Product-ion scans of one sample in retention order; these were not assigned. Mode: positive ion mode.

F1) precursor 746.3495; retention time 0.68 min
Product m/z  Height
119.0874  13
135.0805  3
281.1367  5
397.2001  3
415.2134  100
432.2385  57

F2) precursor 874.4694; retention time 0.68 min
Product m/z  Height
119.0859  6
281.1366  2
415.2143  35
432.2407  5
443.2062  11
460.2709  100
874.4686  8

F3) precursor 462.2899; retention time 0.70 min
Product m/z  Height
107.0834  4
108.0826  3
119.0852  32
120.0899  25
121.0922  8
134.0739  2
135.0825  10
136.0845  10
137.0860  3
147.0639  4
281.1389  3
282.1414  10
283.1378  4
297.1379  2
341.0160  3
399.2125  5
416.2161  24
417.2191  100
429.0800  3
445.1159  8
445.1957  2
445.2155  9

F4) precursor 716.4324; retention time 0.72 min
Product m/z  Height
133.0592  4
133.0844  10
135.0856  4
267.2282  6
274.2694  6
285.2485  27
302.2269  15
302.2775  32
402.2275  7
415.2146  100
432.2387  39
432.2536  19
437.1967  13
438.1834  43
438.2020  44
453.1680  19
454.1733  16
460.2551  4
596.1337  13
612.0960  9
707.8965  15
707.9343  41

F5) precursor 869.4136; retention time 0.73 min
Product m/z  Height
453.1674  41
454.1711  61
455.1691  100

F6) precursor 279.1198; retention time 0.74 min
Product m/z  Height
56.9734  3
81.0693  3
98.9776  100
133.0649  5
136.9217  3
149.0218  42
158.0117  4
158.9973  65
159.0328  44
173.0537  14
177.0127  7
177.0508  10
183.0354  8
196.9131  3
201.0454  75
205.0893  7
219.0191  18
219.0567  20
219.0923  8

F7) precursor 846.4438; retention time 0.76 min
Product m/z  Height
119.0868  10
135.0814  3
281.1396  6
415.2127  100
432.2399  26
846.4429  13

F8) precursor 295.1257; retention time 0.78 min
Product m/z  Height
79.0590  3
81.0371  4
91.0583  3
97.0286  5
105.0717  14
107.0890  2
133.0640  100
136.9379  9
138.0670  5
151.0736  5
161.0942  22
165.0127  4
193.9220  6
199.0386  7
217.1204  5
222.1259  16
253.1620  5
277.0972  5
277.1148  17
277.2068  12
277.2206  11
278.1847  17

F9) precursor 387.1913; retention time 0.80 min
Product m/z  Height
83.0523  3
105.0716  9
145.1029  3
147.1120  2
175.0152  30
176.0232  3
227.0462  4
231.0760  5
257.0659  2
258.0590  4
275.0672  11
313.1216  16
314.1233  39
327.0822  7
331.1320  71
369.1868  3
370.1895  58
387.1961  100

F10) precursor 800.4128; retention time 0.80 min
Product m/z  Height
119.0858  12
135.0805  3
257.0576  2
281.1411  6
313.1223  10
369.1846  53
386.2092  28
397.2027  3
414.2286  3
415.2129  100
432.2396  30

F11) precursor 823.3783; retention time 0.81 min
Product m/z  Height
408.1891  3
409.1660  41
437.1955  100
438.2032  6
439.2014  5
453.1710  8
454.1638  2
455.1723  8
823.3821  57

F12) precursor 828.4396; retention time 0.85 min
Product m/z  Height
119.0866  15
135.0727  3
207.0986  6
263.1242  20
263.1400  3
281.1384  4
369.1770  5
397.2043  67
412.9030  2
414.2290  100
415.2132  51
432.2387  23
437.1917  8
460.2709  43
828.4310  28

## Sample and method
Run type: pooled QC
Method: positive ion mode
Dataset: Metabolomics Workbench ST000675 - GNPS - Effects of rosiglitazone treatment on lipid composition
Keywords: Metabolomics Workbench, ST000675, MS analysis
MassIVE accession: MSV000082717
